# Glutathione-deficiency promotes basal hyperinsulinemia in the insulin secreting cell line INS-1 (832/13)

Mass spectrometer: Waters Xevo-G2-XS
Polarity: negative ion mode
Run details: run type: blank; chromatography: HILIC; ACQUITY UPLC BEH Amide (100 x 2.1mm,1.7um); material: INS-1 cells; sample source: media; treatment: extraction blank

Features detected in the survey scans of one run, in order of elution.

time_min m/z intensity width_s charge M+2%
4.13 310.180 5.0e3 5 - -
4.14 248.973 1.1e4 4 - -
4.14 357.063 4.4e3 3 - -
4.16 157.097 6.2e3 4 - -
4.18 431.227 4.5e3 3 1 -
4.19 116.071 6.1e3 5 - -
4.20 248.973 1.1e4 7 - -
4.20 128.034 7.3e3 4 1 -
4.24 226.150 7.9e3 3 - -
4.24 221.092 6.3e3 4 - -
4.25 164.835 5.2e3 15 1 14
4.25 225.144 4.2e3 2 - -
4.25 260.076 3.8e3 6 - -
4.25 160.840 1.8e4 13 - -
4.25 162.838 1.8e4 12 - -
4.25 425.120 3.7e3 8 - -
4.26 130.843 2.8e4 3 - -
4.26 157.061 4.7e3 3 1 -
4.26 184.072 3.3e3 4 1 -
4.26 448.196 3.2e3 3 1 -
4.26 136.107 2.3e4 5 - -
4.26 343.172 2.3e4 4 1 16
4.26 414.245 1.8e4 3 1 16
4.26 272.099 1.3e4 6 1 18
4.26 329.155 9.2e3 4 1 18
4.26 135.103 7.1e3 5 - -
4.26 319.127 6.6e3 3 1 42
4.26 172.956 5.6e3 16 - -
4.26 154.946 3.6e3 17 - -
4.26 311.169 3.4e3 2 1 -
4.27 248.053 3.3e3 4 - -
4.27 188.045 5.9e3 4 - -
4.27 258.082 5.8e3 6 - -
4.28 255.232 7.0e3 4 - -
4.28 338.079 4.9e3 3 - -
4.28 295.105 3.7e3 19 1 -
4.29 88.039 3.9e3 3 - -
4.30 204.019 1.3e4 2 - -
4.30 206.017 5.1e3 2 - -
4.30 198.074 1.1e4 6 - -
4.31 637.238 3.6e4 1 1 24
4.31 299.450 3.2e4 1 - -
4.31 552.150 3.2e4 1 - -
4.31 333.122 1.5e4 2 - -
4.31 735.217 1.4e4 1 - -
4.31 305.157 1.2e4 2 - -
4.31 467.060 9.4e3 2 - -
4.31 721.200 9.2e3 2 - -
4.31 554.147 6.4e3 2 - -
4.31 383.098 5.4e3 2 - -
4.31 556.204 4.2e3 1 - -
4.31 304.154 3.9e3 1 - -
4.31 621.265 3.5e3 1 - -
4.31 566.162 4.4e4 1 1 20
4.31 495.089 4.3e4 2 1 20
4.31 481.076 2.8e4 1 1 23
4.31 579.053 1.9e4 2 1 27
4.31 664.141 1.7e4 1 1 28
4.31 397.115 8.7e3 2 - -
4.31 216.046 8.5e3 3 - -
4.31 565.035 6.6e3 1 1 -
4.31 677.029 6.5e3 2 - -
4.31 748.107 4.5e3 1 - -
4.31 762.117 4.4e3 1 - -
4.31 833.193 4.1e3 1 - -
4.31 652.128 3.9e3 1 - -
4.31 485.129 3.2e3 2 - -
4.32 593.068 2.2e4 2 - -
4.32 312.026 1.1e4 3 - -
4.32 395.985 1.0e4 2 - -
4.32 691.043 7.1e3 2 - -
4.32 595.066 6.8e3 2 - -
4.32 925.810 4.8e3 2 - -
4.32 743.870 4.2e3 2 - -
4.32 775.011 3.9e3 2 - -
4.32 262.048 3.8e3 6 - -
4.32 789.027 3.4e3 2 - -
4.32 493.964 9.5e3 3 - -
4.32 939.827 7.4e3 3 - -
4.32 141.016 7.2e3 18 - -
4.32 302.064 7.1e3 6 - -
4.32 689.918 5.8e3 3 - -
4.32 591.941 5.4e3 3 - -
4.32 757.881 5.1e3 3 - -
4.32 841.848 5.0e3 3 - -
4.32 855.863 4.8e3 3 - -
4.32 1023.784 3.2e3 3 - -
4.32 759.886 3.2e3 3 - -
4.33 507.979 3.8e4 3 1 27
4.33 326.041 3.2e4 3 1 14
4.33 605.957 1.6e4 4 1 36
4.33 953.843 6.5e3 3 1 70
4.33 1037.804 4.5e3 3 - -
4.33 322.954 3.7e3 6 - -
4.33 132.945 3.7e3 6 - -
4.33 857.862 3.3e3 2 - -
4.33 619.972 3.1e4 3 1 36
4.33 316.080 2.7e4 5 - -
4.33 703.935 1.6e4 3 1 45
4.33 719.950 1.1e4 3 1 -
4.33 414.055 6.1e3 4 - -
4.33 938.701 5.0e3 5 - -
4.33 757.894 4.6e3 3 - -
4.33 1051.817 4.2e3 3 - -
4.33 660.780 4.2e3 5 - -
4.34 801.917 6.9e3 4 - -
4.34 574.819 6.5e3 5 - -
4.34 840.728 6.3e3 4 - -
4.34 160.060 5.0e3 6 - -
4.34 803.912 3.7e3 4 - -
4.34 855.740 3.3e3 5 - -
4.34 672.796 2.6e4 4 1 -
4.34 758.757 7.3e3 5 - -
4.34 840.718 7.3e3 5 - -
4.34 576.819 3.4e3 5 - -
4.34 314.884 3.3e3 5 - -
4.35 717.949 2.2e4 3 1 -
4.35 588.834 1.4e4 4 - -
4.35 328.900 1.2e4 4 - -
4.35 336.970 9.9e3 3 - -
4.35 590.835 8.7e3 5 - -
4.35 815.925 8.7e3 4 1 53
4.35 426.878 8.5e3 4 - -
4.35 434.948 7.8e3 5 - -
4.35 788.785 7.2e3 4 - -
4.35 396.978 6.4e3 5 - -
4.35 330.898 5.7e3 5 - -
4.35 512.032 5.6e3 4 - -
4.35 524.854 5.4e3 4 - -
4.35 956.714 5.1e3 5 - -
4.35 408.874 5.1e3 5 - -
4.35 606.859 4.6e3 4 - -
4.35 428.875 4.4e3 3 - -
4.35 722.809 4.1e3 3 - -
4.35 610.010 3.7e3 3 - -
4.35 1054.689 3.7e3 4 - -
4.35 899.893 3.6e3 4 - -
4.35 904.745 3.6e3 3 - -
4.35 532.924 3.6e3 3 - -
4.35 964.766 3.5e3 4 - -
4.35 526.851 3.3e3 3 - -
4.35 806.769 3.3e3 2 - -
4.35 353.288 4.3e4 3 - -
4.35 966.729 4.0e4 4 1 76
4.35 157.217 3.8e4 3 - -
4.35 520.866 3.4e4 3 1 36
4.35 716.823 3.4e4 3 1 51
4.35 926.794 3.1e4 2 1 62
4.35 650.873 3.0e4 2 1 9
4.35 940.810 2.8e4 2 1 68
4.35 454.919 2.7e4 3 1 -
4.35 1078.727 2.7e4 3 1 82
4.35 1064.711 2.3e4 3 1 83
4.35 814.803 2.2e4 3 1 58
4.35 59.014 2.2e4 3 - -
4.35 356.942 1.9e4 3 1 -
4.35 451.306 1.9e4 2 - -
4.35 552.896 1.8e4 3 1 -
4.35 748.849 1.7e4 3 1 13
4.35 647.135 1.6e4 2 - -
4.35 1024.772 1.6e4 3 1 82
4.35 549.138 1.5e4 2 - -
4.35 1038.791 1.5e4 2 1 70
4.35 636.858 1.4e4 3 - -
4.35 912.780 1.4e4 3 1 73
4.35 886.764 1.4e4 3 1 24
4.35 1176.702 1.4e4 3 1 91
4.35 1162.689 1.3e4 3 1 85
4.35 984.742 1.2e4 3 1 24
4.35 734.840 1.2e4 3 - -
4.35 128.958 1.1e4 5 - -
4.35 437.120 1.1e4 2 - -
4.35 872.750 1.0e4 4 1 22
4.35 1050.695 1.0e4 4 1 83
4.35 846.834 9.9e3 2 1 -
4.35 1122.750 9.4e3 2 1 90
4.35 622.833 9.3e3 3 - -
4.35 440.903 9.2e3 3 - -
4.35 818.789 9.0e3 3 1 56
4.35 832.814 8.7e3 3 - -
4.35 720.812 8.3e3 3 - -
4.35 916.764 7.7e3 3 1 66
4.35 538.880 7.3e3 3 - -
4.35 1136.772 7.0e3 3 1 101
4.35 494.955 6.7e3 5 - -
4.35 335.929 6.6e3 3 - -
4.35 930.796 6.4e3 3 - -
4.35 1014.743 6.1e3 3 1 73
4.35 1108.739 6.0e3 2 1 94
4.35 1180.700 6.0e3 3 - -
4.35 342.924 5.9e3 3 - -
4.35 944.808 5.8e3 2 - -
4.35 800.788 5.2e3 4 - -
4.35 1112.721 5.2e3 3 1 68
4.35 1166.683 5.1e3 3 - -
4.35 624.828 4.7e3 4 - -
4.35 1172.737 4.6e3 3 - -
4.35 913.905 4.6e3 3 - -
4.35 506.854 4.5e3 2 - -
4.35 898.762 4.5e3 3 - -
